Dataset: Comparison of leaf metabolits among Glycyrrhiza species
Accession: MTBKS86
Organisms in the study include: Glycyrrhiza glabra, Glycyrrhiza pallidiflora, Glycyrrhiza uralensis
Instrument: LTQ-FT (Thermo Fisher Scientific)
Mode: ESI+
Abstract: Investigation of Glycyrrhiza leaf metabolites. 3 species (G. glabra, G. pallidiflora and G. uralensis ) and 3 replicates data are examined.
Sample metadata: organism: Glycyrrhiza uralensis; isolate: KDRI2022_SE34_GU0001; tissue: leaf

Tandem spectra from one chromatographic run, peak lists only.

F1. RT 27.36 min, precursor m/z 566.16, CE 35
548.10 100
530.10 45
512.13 25
500.15 23
428.14 21
482.06 9
446.20 8
458.09 6
427.17 5
470.15 5
410.19 4

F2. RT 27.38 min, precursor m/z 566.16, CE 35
548.09 100
530.09 43
512.09 23
500.05 21
428.15 20
446.17 7
482.17 7
427.21 5
458.10 5
470.20 4

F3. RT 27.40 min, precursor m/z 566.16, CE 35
548.09 100
530.08 46
512.13 23
428.19 21
500.16 17
482.25 8
446.13 7
458.15 5
427.17 5
470.26 5

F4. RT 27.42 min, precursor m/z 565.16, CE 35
547.10 100
529.10 46
427.15 26
511.10 24
499.16 21
481.14 9
445.09 9
457.10 7
469.21 5

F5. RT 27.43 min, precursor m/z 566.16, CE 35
548.11 100
530.09 45
512.13 28
500.10 22
428.13 22
446.14 8
482.28 7
427.22 5
458.23 5
470.23 4

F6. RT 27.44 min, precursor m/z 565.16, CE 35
547.08 100
529.13 45
427.15 26
511.19 24
499.12 21
481.14 9
445.06 8
457.15 6
469.18 5
409.20 4

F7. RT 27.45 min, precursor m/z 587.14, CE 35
569.16 100
551.12 12
527.13 5
497.21 4

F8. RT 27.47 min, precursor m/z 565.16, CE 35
547.13 100
529.08 46
427.13 29
511.12 27
499.12 21
481.14 9
445.18 9
457.14 7
469.13 5
409.17 5

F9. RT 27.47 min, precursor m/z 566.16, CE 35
548.05 100
530.10 46
512.10 25
428.12 22
500.08 20
482.08 10
446.14 6
458.17 5
470.13 4
427.14 4

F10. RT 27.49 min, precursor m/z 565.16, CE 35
547.10 100
529.08 48
427.19 27
511.11 25
499.10 21
481.16 9
445.10 8
457.17 6
409.22 5
469.21 5

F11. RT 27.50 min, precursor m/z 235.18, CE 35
86.09 100

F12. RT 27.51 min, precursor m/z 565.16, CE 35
547.10 100
529.08 46
427.16 28
511.12 28
499.13 22
481.22 10
445.17 9
409.19 6
457.10 6
469.14 4

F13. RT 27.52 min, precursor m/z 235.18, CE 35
86.09 100

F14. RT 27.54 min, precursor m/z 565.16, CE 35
547.09 100
529.11 48
427.16 29
511.13 27
499.13 22
481.16 10
445.12 8
457.14 6
409.19 5
469.18 5

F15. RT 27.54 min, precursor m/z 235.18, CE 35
86.08 100

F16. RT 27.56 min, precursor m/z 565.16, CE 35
547.12 100
529.10 49
427.15 32
511.13 28
499.13 21
481.15 10
445.17 8
457.18 6
409.15 5
469.15 5

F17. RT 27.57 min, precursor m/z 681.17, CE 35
663.08 100
457.22 55
645.12 35
561.13 27
615.09 15
597.10 15
627.22 13
585.20 9
609.23 8
543.17 7
567.21 5

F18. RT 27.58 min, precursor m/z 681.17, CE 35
663.06 100
457.08 60
645.08 37
561.16 30
615.07 17
597.08 15
627.12 14
585.18 9
609.13 8
543.15 5
567.21 5

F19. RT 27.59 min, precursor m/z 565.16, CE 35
547.09 100
529.08 57
427.22 36
511.22 35
499.22 23
481.22 11
445.09 8
409.14 6
457.20 5
475.25 4

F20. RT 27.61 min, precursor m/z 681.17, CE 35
663.06 100
457.08 54
645.10 33
561.08 26
615.07 16
597.07 14
627.16 14
585.13 10
609.13 8
543.19 6
567.21 5

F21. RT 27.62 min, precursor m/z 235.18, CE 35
86.10 100

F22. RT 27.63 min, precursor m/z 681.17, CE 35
663.10 100
457.11 58
645.11 37
561.12 26
615.10 17
597.09 16
627.14 14
585.20 10
609.22 8
543.13 6
567.09 6

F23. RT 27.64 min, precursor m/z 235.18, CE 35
86.08 100

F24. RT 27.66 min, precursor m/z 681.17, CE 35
663.07 100
457.19 56
645.18 34
561.12 28
597.15 16
615.15 15
627.19 13
585.11 10
609.18 7
543.15 6
567.24 5

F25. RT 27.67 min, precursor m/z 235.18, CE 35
86.08 100

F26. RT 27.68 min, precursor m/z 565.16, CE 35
547.10 100
529.09 69
427.13 45
511.19 40
499.20 23
481.22 11
409.12 9
445.17 8
475.20 5
457.10 4

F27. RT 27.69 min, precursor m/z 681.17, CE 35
663.08 100
457.10 56
645.08 37
561.15 27
597.14 16
615.08 16
627.23 13
271.07 9
585.07 9
609.11 7
567.17 6
543.15 6

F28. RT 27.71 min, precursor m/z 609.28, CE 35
397.25 100
448.23 95
577.26 26
195.14 13
365.24 13
436.18 12
368.16 11
236.21 8

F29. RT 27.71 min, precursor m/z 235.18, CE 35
86.08 100

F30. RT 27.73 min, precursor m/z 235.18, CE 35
86.09 100

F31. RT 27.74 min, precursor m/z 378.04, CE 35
309.96 100

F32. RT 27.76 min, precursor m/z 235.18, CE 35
86.07 100

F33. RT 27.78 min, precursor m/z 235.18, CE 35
86.09 100

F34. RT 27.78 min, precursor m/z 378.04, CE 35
309.97 100

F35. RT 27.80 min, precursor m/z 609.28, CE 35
397.22 100
448.22 99
577.29 26
365.25 14
195.08 13
436.16 13
236.20 9
368.18 9

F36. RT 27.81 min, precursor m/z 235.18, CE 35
86.07 100

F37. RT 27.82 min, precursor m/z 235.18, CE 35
86.10 100

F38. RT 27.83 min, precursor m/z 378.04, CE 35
309.98 100

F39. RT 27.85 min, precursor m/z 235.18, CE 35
86.09 100

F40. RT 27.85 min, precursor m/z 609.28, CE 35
397.21 100
448.20 97
577.26 27
436.22 15
195.15 14
365.26 14
368.19 11
236.13 8
